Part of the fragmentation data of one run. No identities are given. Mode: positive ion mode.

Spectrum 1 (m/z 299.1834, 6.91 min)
255.993,1.000;
212.020,0.113;
207.989,0.059;
179.994,0.044

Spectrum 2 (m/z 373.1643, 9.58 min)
302.186,0.777;
292.202,1.000;
218.129,0.435;
209.129,0.859;
125.071,0.178

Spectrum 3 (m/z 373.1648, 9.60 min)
302.187,0.794;
292.202,1.000;
218.129,0.354;
209.129,0.797;
125.071,0.147;
119.048,0.062

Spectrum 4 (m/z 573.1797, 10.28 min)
573.179,0.369;
377.057,0.136;
260.994,0.041;
119.086,1.000

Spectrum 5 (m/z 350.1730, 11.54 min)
350.174,0.410;
136.052,1.000;
81.070,0.048

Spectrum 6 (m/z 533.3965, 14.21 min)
533.395,0.394;
362.258,1.000;
325.206,0.251;
307.195,0.279;
223.050,0.195;
200.124,0.043;
131.001,0.121;
121.034,0.055;
112.028,0.309;
95.086,0.054

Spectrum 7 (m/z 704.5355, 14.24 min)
533.395,0.243;
365.266,1.000;
362.258,0.351;
307.195,0.036;
237.143,0.107

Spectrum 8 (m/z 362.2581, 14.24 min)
362.259,1.000;
325.206,0.636;
307.195,0.723;
223.050,0.185;
131.002,0.913;
112.028,0.842;
95.085,0.159

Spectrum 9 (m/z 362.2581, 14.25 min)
362.258,1.000;
325.206,0.777;
307.195,0.751;
237.143,0.183;
223.050,0.341;
131.001,0.944;
112.028,0.842;
95.085,0.171;
83.085,0.161

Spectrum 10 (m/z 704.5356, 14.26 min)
533.396,0.226;
365.267,1.000;
362.259,0.297;
237.143,0.107

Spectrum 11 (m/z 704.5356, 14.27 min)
533.397,0.169;
365.267,1.000;
362.259,0.232;
237.144,0.086

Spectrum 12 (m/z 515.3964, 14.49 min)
515.396,0.167;
350.258,0.684;
295.196,0.112;
223.049,0.325;
121.033,0.133;
112.028,1.000;
85.101,0.049

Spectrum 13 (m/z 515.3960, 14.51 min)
350.258,0.671;
295.194,0.097;
231.144,0.345;
112.028,1.000;
85.101,0.033

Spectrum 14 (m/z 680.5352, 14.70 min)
515.396,0.232;
353.267,1.000;
350.258,0.534;
231.143,0.091

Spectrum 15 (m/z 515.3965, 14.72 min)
515.395,0.377;
387.242,0.229;
350.258,1.000;
331.216,0.125;
313.206,0.193;
295.194,0.233;
240.149,0.056;
231.143,0.509;
223.049,0.295;
131.002,0.159;
121.033,0.041;
112.028,0.381;
95.085,0.077;
71.085,0.033

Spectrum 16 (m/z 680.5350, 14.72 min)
515.396,0.207;
353.266,1.000;
350.258,0.513;
231.143,0.089

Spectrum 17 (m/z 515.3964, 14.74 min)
515.396,0.456;
387.243,0.209;
350.258,1.000;
313.205,0.199;
295.195,0.264;
231.143,0.581;
131.001,0.190;
112.028,0.415;
85.101,0.082;
71.084,0.041

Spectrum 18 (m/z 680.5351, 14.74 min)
515.396,0.260;
353.267,1.000;
350.259,0.573;
231.144,0.103

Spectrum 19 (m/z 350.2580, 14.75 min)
350.258,0.920;
313.206,0.524;
295.195,0.562;
223.050,0.214;
131.002,1.000;
112.028,0.410;
95.085,0.127

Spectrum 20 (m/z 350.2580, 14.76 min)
350.258,0.880;
295.196,0.516;
131.002,1.000;
112.028,0.425;
81.069,0.092

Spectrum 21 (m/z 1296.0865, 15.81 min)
1294.084,0.110;
1293.585,0.173;
977.938,0.118;
974.943,0.048;
660.292,0.361;
659.288,1.000;
637.306,0.095

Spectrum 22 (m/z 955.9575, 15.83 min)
637.306,1.000;
581.243,0.328;
525.181,0.030

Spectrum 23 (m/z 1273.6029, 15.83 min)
1273.604,0.307;
638.310,0.337;
637.306,1.000;
581.243,0.142

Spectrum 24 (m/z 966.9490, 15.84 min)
966.945,0.529;
659.287,0.734;
654.328,0.047;
637.305,1.000;
581.244,0.362

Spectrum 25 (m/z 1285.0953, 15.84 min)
1285.095,0.154;
1273.603,0.324;
966.945,0.068;
659.288,0.644;
637.307,1.000;
581.244,0.108

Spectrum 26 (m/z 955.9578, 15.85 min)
637.306,1.000;
581.244,0.339;
525.181,0.031

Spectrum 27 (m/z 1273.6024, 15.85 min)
1273.603,0.335;
638.310,0.332;
637.307,1.000;
581.244,0.143

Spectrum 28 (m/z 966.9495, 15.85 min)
966.947,0.567;
659.288,0.798;
654.332,0.053;
637.305,1.000;
581.243,0.360

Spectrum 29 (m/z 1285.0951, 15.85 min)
1285.095,0.197;
1273.602,0.328;
966.944,0.094;
659.287,0.662;
637.306,1.000;
581.244,0.106

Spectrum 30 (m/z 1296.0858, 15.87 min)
1293.593,0.032;
977.938,0.131;
661.294,0.071;
660.291,0.345;
659.288,1.000;
637.305,0.050

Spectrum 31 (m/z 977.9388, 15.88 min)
977.937,0.488;
660.291,0.359;
659.288,1.000;
637.306,0.059

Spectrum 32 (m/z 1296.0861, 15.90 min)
1293.601,0.038;
977.936,0.145;
661.294,0.072;
660.290,0.358;
659.287,1.000;
637.306,0.057

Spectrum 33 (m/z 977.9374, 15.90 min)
977.936,0.583;
974.944,0.036;
660.290,0.353;
659.287,1.000;
637.305,0.061

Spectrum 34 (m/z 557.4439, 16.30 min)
557.442,0.732;
415.275,0.273;
378.290,1.000;
341.236,0.221;
323.226,0.221;
245.159,0.939;
131.002,0.177;
112.028,0.409;
71.085,0.048

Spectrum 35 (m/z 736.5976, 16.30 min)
557.443,0.164;
381.297,1.000;
378.289,0.358;
245.160,0.040

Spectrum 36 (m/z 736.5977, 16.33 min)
557.442,0.162;
381.298,1.000;
378.290,0.393;
245.159,0.034

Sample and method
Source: Burkholderia cenocepacia
MS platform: impact II
Study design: Three clinical Burkholderia cenocepacia strains were grown in synthetic cystic fibrosis sputum medium (SCFM2) and LB, with or without trimethoprim, and harvested at 24 and 48 h. The study compares secondary metabolite production across medium, antibiotic and strain.
Treatment: vehicle (DMSO)
Strain: J2315
Time: 48 h
Medium: SCFM2
Extract: ethyl acetate liquid-liquid
Study: Burkholderia trimethoprim SCFM2vsLB
